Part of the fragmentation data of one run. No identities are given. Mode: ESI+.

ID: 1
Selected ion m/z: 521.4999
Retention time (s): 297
103.076;27,167.099;33,172.101;30,184.935;23,235.850;23,247.952;29,250.906;26,316.803;32,321.928;29,324.925;22
349.909;34,369.195;36,389.148;31,394.870;23,432.826;23,434.717;41,488.441;27,498.489;79,498.989;29,505.570;22
507.490;100,508.004;38
END

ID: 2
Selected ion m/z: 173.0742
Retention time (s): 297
130.039;17,155.104;17,157.079;15,167.949;34,173.076;100
END

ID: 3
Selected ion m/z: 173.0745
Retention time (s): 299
145.950;25,173.077;100
END

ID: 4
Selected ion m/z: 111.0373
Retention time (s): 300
74.933;28,79.017;17,87.004;44,96.015;20,97.030;11,99.012;100,102.037;62
END

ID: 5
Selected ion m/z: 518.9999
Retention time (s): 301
117.095;28,237.949;36,254.954;29,283.115;27,317.943;33,341.211;27,341.390;32,341.820;32,369.999;40,385.475;25
389.214;38,395.483;27,435.813;39,442.003;26,444.092;32,462.159;31,462.395;28,472.818;59,480.542;43,498.493;29
498.984;38,507.504;100
END

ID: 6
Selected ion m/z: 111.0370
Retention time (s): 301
90.525;71,91.026;23,97.522;24,98.511;69,99.015;21,99.531;100,108.536;25
END

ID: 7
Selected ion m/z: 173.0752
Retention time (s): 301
131.084;23,131.936;6,133.980;19,169.952;13,173.075;100
END

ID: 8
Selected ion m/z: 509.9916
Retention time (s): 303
103.078;97,117.092;43,133.087;36,147.103;53,176.127;35,183.136;27,191.129;31,193.145;25,197.134;34,235.147;28
246.922;30,253.157;27,265.098;62,313.165;28,315.182;32,362.997;25,445.748;27,472.932;25,489.490;28,498.491;67
507.499;100,508.007;43
END

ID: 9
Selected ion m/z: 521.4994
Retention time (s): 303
103.074;22,117.088;35,147.101;49,173.117;25,179.136;22,191.123;21,217.105;23,249.168;23,328.991;21,368.847;23
378.841;23,383.800;22,395.091;23,468.486;23,488.824;37,489.296;23,498.500;31,499.024;28,499.488;25,507.502;100
507.987;25,518.997;31
END

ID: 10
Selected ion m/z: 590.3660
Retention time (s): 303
103.075;100,117.088;27,133.083;73,147.098;48,161.116;69,171.100;25,177.115;20,191.117;31,216.096;27,221.087;23
228.127;25,235.153;22,253.150;19,292.189;21,309.184;21,350.178;22,397.815;21,487.788;24,535.846;22,547.013;20
587.333;21,588.333;55
END

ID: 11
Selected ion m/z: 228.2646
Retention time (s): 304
133.129;1,154.015;1,168.923;1,179.998;1,209.951;1,210.042;1,211.984;1,221.946;1,228.268;100
END

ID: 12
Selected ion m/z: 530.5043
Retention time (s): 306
103.075;100,115.074;30,117.087;51,133.086;28,191.128;25,205.141;35,213.115;24,295.240;23,389.217;23,404.341;26
405.850;26,406.908;40,413.946;24,415.124;26,448.363;29,474.943;32,502.803;25,507.495;27,510.008;32,518.998;24
519.987;31,528.977;28
END

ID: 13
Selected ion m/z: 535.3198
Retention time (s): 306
87.083;9,89.047;9,103.072;10,104.080;8,117.087;11,147.100;12,198.137;10,213.143;8,249.168;9,253.157;9
268.982;9,329.280;8,355.112;9,363.302;8,384.222;8,439.356;8,454.922;8,468.916;8,524.300;8,526.482;8
533.365;8,535.326;100
END

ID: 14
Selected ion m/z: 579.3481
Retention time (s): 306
89.060;18,117.090;34,175.096;8,175.126;11,209.127;9,243.162;9,336.786;10,365.371;9,369.382;8,382.275;8
407.219;8,422.825;10,449.212;8,480.983;9,505.292;8,561.818;14,562.964;9,576.341;7,576.531;8,576.871;9
577.354;15,579.349;100
END

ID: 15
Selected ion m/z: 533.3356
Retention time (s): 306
89.060;36,97.991;35,102.067;45,103.074;28,117.088;100,129.088;36,133.083;39,147.098;84,177.106;55,184.071;41
262.917;44,278.205;35,311.817;46,317.130;29,357.167;41,398.853;30,420.760;30,468.996;29,495.412;33,498.498;37
505.775;53,507.503;31
END

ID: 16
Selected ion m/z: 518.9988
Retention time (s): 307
89.057;31,103.076;52,104.077;22,117.090;26,131.102;31,177.115;23,228.905;31,232.118;29,242.910;22,297.133;22
321.930;22,340.928;27,406.808;26,424.485;24,428.812;22,483.822;36,488.788;24,498.487;63,507.499;100,508.005;54
511.299;28,516.788;22
END

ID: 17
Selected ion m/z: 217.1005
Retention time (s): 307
105.071;7,200.146;10,217.102;100
END

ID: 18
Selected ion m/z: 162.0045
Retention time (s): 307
125.985;40,133.971;46,138.985;24,143.847;38,143.998;100
END

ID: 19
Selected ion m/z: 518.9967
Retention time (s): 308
89.057;17,133.078;17,255.064;14,318.186;19,322.159;21,447.353;16,462.830;14,470.863;16,474.887;17,477.304;14
480.476;17,497.222;14,498.489;100,498.785;14,498.879;16,498.994;21,501.834;18,507.497;57,507.986;39,508.038;16
516.482;20,518.996;22
END

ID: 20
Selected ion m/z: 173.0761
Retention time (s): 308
95.082;74,134.006;61,154.136;72,173.080;100
END

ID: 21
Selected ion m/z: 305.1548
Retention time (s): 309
132.098;4,133.061;11,193.134;21,194.876;16,202.105;13,204.873;4,232.085;3,250.094;13,264.826;12,272.982;21
273.912;29,288.137;19,298.968;20,303.138;14,305.154;100
END

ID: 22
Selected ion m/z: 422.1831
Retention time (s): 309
103.095;13,219.069;14,239.082;17,250.868;7,269.093;10,292.346;25,300.895;15,319.368;13,329.152;18,363.161;17
366.070;18,369.363;15,376.858;11,379.302;7,381.121;19,386.215;12,404.174;11,404.245;10,414.240;11,419.410;8
419.938;6,422.187;100
END

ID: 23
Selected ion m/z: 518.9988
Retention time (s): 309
229.920;13,321.921;26,322.853;17,336.352;15,358.122;12,370.770;10,404.494;16,404.986;17,436.989;13,443.047;16
453.925;14,454.945;14,456.935;13,472.821;16,489.802;15,493.842;12,498.493;42,498.978;28,503.790;13,507.498;100
507.609;11,516.505;36
END

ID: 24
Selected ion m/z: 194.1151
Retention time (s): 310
95.050;22,96.951;15,107.047;29,122.951;6,123.081;14,135.052;17,139.043;21,156.967;18,158.953;18,158.995;21
167.067;33,174.973;24,175.096;18,175.973;28,176.981;100,194.117;17
END

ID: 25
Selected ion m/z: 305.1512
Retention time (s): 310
110.131;31,125.094;50,197.991;47,212.918;67,259.037;94,263.265;19,269.075;100,275.743;73,297.901;62,303.151;73
END

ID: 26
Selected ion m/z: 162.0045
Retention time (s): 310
107.069;21,126.986;23,138.981;14,157.972;27,162.007;100
END

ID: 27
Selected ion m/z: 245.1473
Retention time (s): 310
124.086;16,155.004;5,187.972;2,229.039;9,236.088;14,241.982;14,245.148;100
END

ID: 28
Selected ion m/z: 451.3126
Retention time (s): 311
101.099;4,158.112;7,204.005;5,239.085;3,262.127;4,266.999;6,268.263;100,269.266;20,270.227;3,279.064;5
334.677;5,356.820;4,358.818;4,369.291;5,369.455;3,387.180;4,406.823;6,415.216;5,431.274;4,442.833;6
448.171;4,451.316;53
END

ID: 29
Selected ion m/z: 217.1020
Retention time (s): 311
180.999;10,193.040;9,215.269;3,217.103;100
END

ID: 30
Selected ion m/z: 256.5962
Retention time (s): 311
135.079;66,138.030;24,143.068;20,169.048;56,171.043;26,178.068;29,194.912;20,195.177;19,200.933;21,211.081;22
233.052;40,234.968;24,236.079;43,236.947;43,237.096;33,238.081;21,239.082;23,239.150;51,240.152;18,245.103;26
254.094;100,254.123;18
END

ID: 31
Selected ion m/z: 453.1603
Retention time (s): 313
97.102;61,103.075;61,148.105;51,154.957;69,172.082;52,191.129;59,202.111;68,234.156;57,294.304;54,296.317;53
389.209;48,396.847;81,401.897;62,409.175;80,409.288;47,428.848;54,429.240;55,437.441;85,441.808;100,444.696;74
450.763;51,451.275;57
END

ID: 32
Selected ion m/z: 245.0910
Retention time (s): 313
98.974;48,126.932;100,235.783;16,236.172;18
END

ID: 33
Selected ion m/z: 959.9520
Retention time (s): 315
283.066;23,312.982;19,343.025;21,371.329;10,393.285;15,394.321;19,428.255;19,496.747;15,585.754;18,592.727;12
606.678;18,612.329;13,815.657;20,835.790;11,836.193;15,873.617;18,879.947;13,887.840;20,931.071;14,957.616;22
957.992;24,959.962;100
END

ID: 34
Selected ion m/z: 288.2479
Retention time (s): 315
106.901;12,174.961;62,198.973;60,210.948;45,227.201;68,228.895;59,232.096;100,234.926;61,239.932;95,254.243;79
261.071;95,270.237;39
END

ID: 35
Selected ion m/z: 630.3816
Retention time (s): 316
103.075;11,117.090;7,132.877;6,133.099;7,135.115;7,147.175;9,161.116;10,178.115;7,199.171;10,207.051;7
243.086;6,279.187;6,395.255;6,398.447;9,437.954;5,485.814;8,537.911;6,542.747;8,627.890;16,628.268;6
628.405;11,630.386;100
END

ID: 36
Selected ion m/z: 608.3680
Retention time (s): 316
85.063;5,87.045;7,103.078;6,117.091;11,147.100;12,161.113;6,194.124;6,255.169;8,261.176;4,310.912;8
333.826;5,337.235;5,352.924;5,383.255;6,389.213;5,484.876;6,548.310;5,548.803;5,572.354;5,583.261;5
605.894;19,608.370;100
END

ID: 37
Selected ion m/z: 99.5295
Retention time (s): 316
87.504;20,88.022;68,90.525;17,97.027;35,97.526;12,99.530;100
END

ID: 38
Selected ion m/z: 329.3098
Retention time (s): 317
97.101;4,204.150;3,211.206;5,213.144;4,232.934;4,268.264;100,269.264;30,270.265;3,270.889;3,286.916;4
289.878;6,300.928;4,312.933;3,321.201;4
END

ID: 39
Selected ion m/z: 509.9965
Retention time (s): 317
129.088;20,133.087;23,173.013;20,175.142;20,191.124;25,209.126;21,220.927;24,229.953;33,261.073;19,321.933;19
347.127;20,359.867;20,397.154;19,412.003;21,425.833;21,433.990;19,440.914;19,460.509;19,498.485;48,498.990;39
499.485;48,507.493;100
END

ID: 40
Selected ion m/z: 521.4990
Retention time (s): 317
89.057;19,257.159;22,277.163;24,307.133;24,314.373;18,321.930;24,323.879;17,345.219;18,349.898;25,377.447;24
394.886;17,414.872;18,426.836;18,433.940;22,443.828;17,482.281;20,498.492;55,505.816;20,507.500;100,508.011;18
511.012;18,519.330;17
END

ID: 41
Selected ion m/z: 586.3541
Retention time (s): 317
103.077;20,119.101;10,131.108;13,147.085;9,177.108;17,199.167;9,281.890;9,295.206;10,412.243;11,428.859;11
429.863;8,438.211;9,440.774;10,479.286;9,499.786;10,510.795;9,540.531;9,579.874;10,583.346;14,583.871;34
584.357;9,586.357;100
END

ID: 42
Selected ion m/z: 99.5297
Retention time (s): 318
88.022;78,94.068;8,97.026;100
END

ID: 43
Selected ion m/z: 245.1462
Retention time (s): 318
113.059;19,115.956;20,140.139;29,245.148;100
END

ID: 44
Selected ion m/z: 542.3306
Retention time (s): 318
103.073;22,161.115;27,209.148;16,241.920;15,256.121;17,321.931;16,338.894;19,339.149;17,353.827;19,364.338;15
399.850;17,402.832;18,436.944;17,489.483;18,498.489;44,504.359;21,507.504;44,536.791;17,539.341;16,539.816;18
540.347;23,542.336;100
END

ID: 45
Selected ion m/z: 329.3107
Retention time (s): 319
112.118;5,148.985;7,198.024;8,219.176;5,232.929;6,258.902;5,261.900;6,266.943;8,268.263;100,269.267;27
277.893;7,291.915;7,296.930;7,306.894;6,308.924;5,310.915;5,313.204;4,327.184;5,329.313;44
END

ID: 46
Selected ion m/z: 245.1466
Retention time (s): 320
220.119;17,241.951;14,245.150;100
END

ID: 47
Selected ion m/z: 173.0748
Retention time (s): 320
122.011;11,131.926;13,173.077;100
END

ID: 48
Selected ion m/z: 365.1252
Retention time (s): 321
189.013;9,200.969;10,239.133;15,240.131;9,241.137;8,241.163;8,257.142;36,258.143;20,259.173;10,275.155;54
276.152;21,290.056;8,293.159;23,303.146;9,307.090;14,311.169;8,325.068;8,342.231;9,347.121;11,348.117;17
355.348;10,365.129;100
END

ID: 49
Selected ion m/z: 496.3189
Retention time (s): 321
103.076;100,117.094;54,132.109;45,147.103;58,161.121;41,191.128;61,194.118;55,201.128;39,239.147;35,240.135;40
309.870;56,313.001;43,315.342;40,345.193;51,358.006;39,376.027;43,400.865;38,409.277;42,430.848;50,438.803;57
449.854;36,479.046;55
END

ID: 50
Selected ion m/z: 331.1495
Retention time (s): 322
131.071;25,148.986;100,153.126;15,166.995;17,169.003;27,183.062;23,226.214;65,239.133;16,268.269;9,268.786;10
268.947;15,269.274;19,287.899;20,293.944;20,302.901;21,311.047;16,313.208;15,322.111;11,329.207;12,329.313;50
END

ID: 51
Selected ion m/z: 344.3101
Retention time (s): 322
109.098;27,127.147;29,164.146;61,236.968;26,240.238;42,249.143;26,256.878;5,278.285;54,290.118;33,293.148;27
298.230;39,300.039;41,308.295;100,309.305;53,314.201;22,327.194;31,327.301;37,342.367;32
END

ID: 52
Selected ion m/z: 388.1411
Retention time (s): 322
169.021;35,204.115;32,239.098;38,239.124;38,251.915;39,257.144;59,265.843;51,275.155;38,276.914;35,298.906;41
314.850;37,320.877;43,341.232;35,352.870;39,361.877;41,365.132;42,366.013;33,367.003;35,371.161;42,372.933;45
375.148;44,383.137;100
END

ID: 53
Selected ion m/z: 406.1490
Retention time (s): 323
177.115;10,239.127;12,240.139;9,246.848;10,256.885;9,274.885;9,275.153;28,276.864;9,293.164;11,293.202;12
297.054;10,329.402;10,333.857;11,363.080;12,365.133;100,366.128;26,367.126;20,383.140;94,384.143;13,385.133;9
388.884;16,401.153;19
END

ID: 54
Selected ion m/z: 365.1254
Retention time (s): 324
158.927;26,192.873;19,196.975;26,210.892;29,240.131;19,246.905;17,257.140;46,271.986;23,275.148;27,289.942;35
293.170;61,299.175;23,312.118;23,320.123;21,334.212;41,337.868;24,341.135;43,344.920;22,358.929;22,359.136;21
362.939;37,365.128;100
END

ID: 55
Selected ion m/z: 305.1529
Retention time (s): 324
195.876;18,233.900;38,234.893;27,240.922;28,240.984;5,258.902;29,286.886;16,300.908;23,305.156;100
END

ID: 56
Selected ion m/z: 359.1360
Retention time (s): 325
136.919;12,154.932;10,172.944;14,174.951;5,190.951;32,208.962;9,235.082;7,237.860;6,243.169;7,285.104;7
285.182;5,305.112;6,323.117;13,324.873;8,341.130;100,341.180;7,342.129;19,343.128;5,343.153;5,348.098;6
352.937;6,359.139;90
END

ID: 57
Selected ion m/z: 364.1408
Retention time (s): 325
85.098;23,135.079;27,156.964;16,172.946;21,196.975;40,208.968;16,214.976;38,231.935;26,232.071;32,243.160;18
280.824;26,282.006;20,290.852;20,305.107;42,309.092;23,341.127;100,341.408;27,342.219;16,344.883;35,345.126;42
359.140;54,360.143;49
END

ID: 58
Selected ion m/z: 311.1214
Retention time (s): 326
79.944;16,101.060;100,136.072;85,155.102;94,160.944;65,173.013;90,232.943;18,268.260;63,283.030;82,309.337;57
END

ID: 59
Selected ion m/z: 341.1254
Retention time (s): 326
136.920;6,137.059;4,154.930;4,172.947;9,174.973;2,182.936;4,190.952;16,191.950;3,192.881;4,228.899;6
280.259;2,289.134;4,305.112;12,305.140;2,308.857;3,320.193;3,323.120;7,324.120;5,325.156;2,339.218;2
339.293;3,341.129;100
END

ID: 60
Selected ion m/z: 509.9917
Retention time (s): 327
89.058;17,177.110;19,265.133;25,316.886;17,321.921;8,325.233;18,347.143;20,371.019;15,376.152;22,380.796;15
385.245;22,401.959;32,412.415;15,433.947;15,442.495;15,451.228;13,452.001;24,464.685;9,498.490;20,498.993;13
499.129;21,507.499;100
END

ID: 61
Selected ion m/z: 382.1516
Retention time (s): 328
103.074;25,154.927;35,190.951;100,196.966;61,231.978;29,250.905;33,302.819;36,305.109;29,309.193;19,341.128;89
342.138;19,360.138;22,363.128;34,364.151;28,366.139;16,366.364;31,377.119;22,377.149;55,377.182;26,380.117;20
380.185;26,380.259;24
END

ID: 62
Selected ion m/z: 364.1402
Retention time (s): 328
97.007;41,154.939;40,172.945;41,192.881;27,196.968;30,233.020;38,261.168;24,262.884;25,267.275;33,289.134;32
290.850;44,303.194;27,323.106;29,334.692;52,341.123;100,344.151;28,344.261;36,344.920;41,345.424;37,359.133;36
362.224;30,364.142;32
END

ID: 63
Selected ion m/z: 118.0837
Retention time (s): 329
99.950;14,100.074;16,118.086;100
END

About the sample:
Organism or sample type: Homo sapiens
MS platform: maXis
Sample: clinical group: healthy; material: facial skin swab; extract: ethanol-water 1:1; method: C18 reverse phase, ESI positive, maXis
Project: Shiseido skin samples
Keywords: skin, beauty products
